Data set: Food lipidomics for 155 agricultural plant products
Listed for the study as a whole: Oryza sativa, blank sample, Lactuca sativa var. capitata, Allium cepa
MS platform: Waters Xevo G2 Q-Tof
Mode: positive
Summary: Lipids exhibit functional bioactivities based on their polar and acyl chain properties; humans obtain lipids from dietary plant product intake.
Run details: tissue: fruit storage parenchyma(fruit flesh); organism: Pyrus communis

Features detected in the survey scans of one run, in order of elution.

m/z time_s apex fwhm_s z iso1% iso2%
128.110 256 3.9e2 15 - - -
784.801 256 3.5e2 10 - - -
750.625 256 2.5e2 11 - - -
710.496 258 8.0e2 9 - - -
577.520 258 7.4e2 13 - - -
943.643 258 7.2e2 6 - - -
184.070 258 4.2e2 11 - - -
671.461 260 7.8e2 13 1 30 -
577.510 260 7.6e2 18 - - -
715.520 260 7.4e2 13 - - -
573.501 260 2.4e2 18 - - -
768.568 261 7.0e2 7 - - -
170.131 261 5.7e2 16 - - -
207.166 261 4.9e2 8 - - -
595.471 261 4.0e2 8 - - -
167.039 261 2.5e2 7 - - -
788.642 262 5.9e2 7 - - -
149.024 262 5.3e2 9 - - -
777.549 263 5.1e2 3 - - -
694.453 263 2.9e2 9 - - -
183.147 263 2.8e2 10 - - -
125.108 265 3.2e2 10 - - -
760.779 265 2.8e2 11 - - -
1453.029 267 4.9e2 5 - - -
337.275 267 3.3e2 7 - - -
740.536 267 3.2e2 7 - - -
801.615 268 7.5e2 7 - - -
868.650 268 5.5e2 5 - - -
781.574 268 4.5e2 5 - - -
1499.115 268 2.6e2 11 - - -
812.613 269 6.3e2 9 - - -
601.520 269 6.2e2 8 - - -
1544.161 269 5.4e2 6 - - -
712.466 269 4.2e2 13 - - -
760.811 269 3.5e2 5 - - -
1520.162 270 8.2e2 9 - - -
697.493 270 2.8e2 16 - - -
761.435 271 3.2e2 6 - - -
842.604 272 4.5e2 7 - - -
392.282 272 4.2e2 23 - - -
844.629 272 3.6e2 5 - - -
761.363 272 2.9e2 5 - - -
712.489 273 7.4e2 7 - - -
1547.209 273 5.7e2 6 - - -
838.548 273 4.5e2 10 - - -
757.559 273 3.2e2 14 - - -
710.455 274 7.6e2 5 - - -
809.592 274 6.0e2 8 - - -
199.170 274 3.2e2 4 - - -
844.667 275 7.2e2 14 - - -
838.562 275 4.0e2 10 - - -
1457.073 275 2.8e2 8 - - -
1530.145 276 5.8e2 5 - - -
149.024 276 5.2e2 17 - - -
428.387 276 4.1e2 9 - - -
718.518 276 3.4e2 6 - - -
786.835 276 2.3e2 7 - - -
689.500 277 6.6e2 10 - - -
808.602 277 4.4e2 10 - - -
671.452 277 3.8e2 10 - - -
846.660 277 3.3e2 5 - - -
444.420 277 3.2e2 4 - - -
787.470 277 2.9e2 14 - - -
190.954 278 7.2e2 14 - - -
710.490 278 7.0e2 8 - - -
429.375 278 6.5e2 14 - - -
734.563 278 4.1e2 7 - - -
766.548 278 2.6e2 8 - - -
170.131 279 7.2e2 11 - - -
715.526 279 4.8e2 10 - - -
786.743 279 3.5e2 8 - - -
171.143 279 3.4e2 8 - - -
786.780 279 2.4e2 6 - - -
190.960 280 6.7e2 7 - - -
894.508 280 2.7e2 5 - - -
540.554 280 2.4e2 6 - - -
790.609 281 5.8e2 6 - - -
540.531 282 2.6e2 5 - - -
139.121 283 3.4e2 10 - - -
689.490 284 5.8e2 15 - - -
693.447 284 5.1e2 9 - - -
814.638 285 7.5e2 11 - - -
716.509 285 4.6e2 15 - - -
419.313 285 4.2e2 11 - - -
128.105 286 5.3e2 8 - - -
279.165 286 3.9e2 10 - - -
756.542 286 2.3e2 7 - - -
821.560 286 2.3e2 6 - - -
842.662 287 8.0e2 6 - - -
819.592 287 7.5e2 8 - - -
650.561 287 7.1e2 8 - - -
392.290 287 5.2e2 9 - - -
678.569 287 4.8e2 6 - - -
690.497 287 3.3e2 7 - - -
170.129 288 8.2e2 23 - - -
313.271 288 2.8e2 5 - - -
771.563 288 2.7e2 5 - - -
839.654 288 7.9e2 5 - - -
789.591 288 7.8e2 6 - - -
814.610 288 5.5e2 5 - - -
